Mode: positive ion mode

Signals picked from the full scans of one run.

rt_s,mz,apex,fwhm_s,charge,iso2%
453,126.970,2.2e1,23,-,-
453,288.959,8.1e0,6,-,-
454,119.967,1.6e1,8,-,-
454,155.970,1.4e1,9,-,-
454,211.944,5.1e0,7,-,-
456,300.868,2.1e1,9,-,-
456,250.866,1.8e1,7,-,-
456,127.967,6.1e0,19,-,-
456,207.158,5.1e0,8,-,-
457,291.885,2.0e1,9,-,-
457,116.973,2.0e1,18,-,-
457,257.859,1.6e1,14,-,-
457,297.083,1.4e1,11,-,-
457,255.860,1.0e1,12,-,-
457,151.979,9.1e0,9,-,-
458,102.952,9.9e0,10,-,-
458,100.354,8.1e0,10,-,-
458,347.902,3.0e0,7,-,-
459,391.289,1.0e1,11,-,-
459,281.867,6.1e0,11,-,-
460,133.979,2.9e1,21,-,-
460,108.965,2.9e1,57,-,-
460,135.972,1.5e1,11,-,-
460,408.770,9.1e0,11,-,-
460,201.979,8.1e0,14,-,-
460,195.993,7.1e0,12,-,-
460,100.885,5.1e0,8,-,-
461,110.979,2.6e1,13,-,-
461,155.975,1.3e1,9,-,-
461,254.873,1.0e1,13,-,-
461,401.756,9.6e0,11,-,-
461,286.848,8.1e0,9,-,-
462,128.036,5.5e0,18,-,-
463,165.986,1.4e1,18,-,-
463,166.473,4.1e0,17,-,-
464,313.904,1.6e1,8,-,-
464,405.754,1.0e1,9,-,-
465,256.866,1.0e1,10,-,-
465,102.130,9.1e0,6,-,-
465,113.522,6.4e0,14,-,-
465,220.435,6.1e0,8,-,-
465,298.100,5.1e0,8,-,-
465,108.024,5.1e0,22,-,-
466,459.817,1.8e1,13,-,-
466,112.961,1.4e1,15,-,-
466,179.998,9.1e0,5,-,-
466,482.834,6.1e0,11,-,-
467,102.010,1.3e1,14,-,-
467,231.939,9.1e0,15,-,-
467,211.437,7.1e0,5,-,-
468,267.899,1.9e1,7,-,-
468,272.881,1.8e1,7,-,-
468,185.995,1.1e1,7,-,-
470,130.970,1.5e1,21,-,-
470,195.995,1.0e1,12,-,-
470,100.145,5.3e0,8,-,-
471,223.991,1.9e1,6,-,-
472,261.859,2.4e1,8,-,-
472,300.871,2.4e1,6,-,-
472,268.899,9.3e0,6,-,-
473,102.956,1.6e1,11,-,-
473,111.971,9.0e0,17,-,-
473,188.974,8.1e0,6,-,-
474,114.960,2.6e1,8,-,-
475,128.958,2.2e1,7,-,-
475,108.519,1.8e1,35,-,-
475,313.909,1.7e1,11,-,-
475,446.775,7.1e0,17,-,-
476,185.930,2.1e1,23,-,-
476,291.895,1.3e1,17,-,-
476,244.891,8.1e0,8,-,-
476,149.027,6.5e0,5,-,-
477,147.938,2.1e1,8,-,-
477,161.975,1.2e1,9,-,-
477,391.291,1.0e1,7,-,-
477,109.515,1.0e1,11,-,-
477,102.007,9.9e0,11,-,-
477,100.240,8.1e0,7,-,-
477,133.932,8.1e0,12,-,-
477,174.964,6.1e0,8,-,-
477,127.975,5.1e0,14,-,-
479,267.902,2.2e1,18,-,-
479,118.972,8.8e0,7,-,-
480,185.926,2.0e1,31,-,-
480,109.974,1.8e1,11,-,-
480,119.961,1.6e1,29,-,-
480,101.398,4.1e0,13,-,-
481,133.979,2.0e1,10,-,-
481,130.012,1.3e1,27,-,-
481,284.909,5.1e0,7,-,-
482,459.814,1.1e1,14,-,-
482,100.888,6.4e0,7,-,-
483,243.890,1.8e1,20,-,-
484,184.931,2.3e1,3,-,-
484,126.972,1.8e1,8,-,-
484,113.942,1.6e1,17,-,-
484,252.866,1.4e1,8,-,-
484,255.861,1.1e1,11,-,-
484,146.966,8.1e0,9,-,-
484,112.930,4.5e0,7,-,-
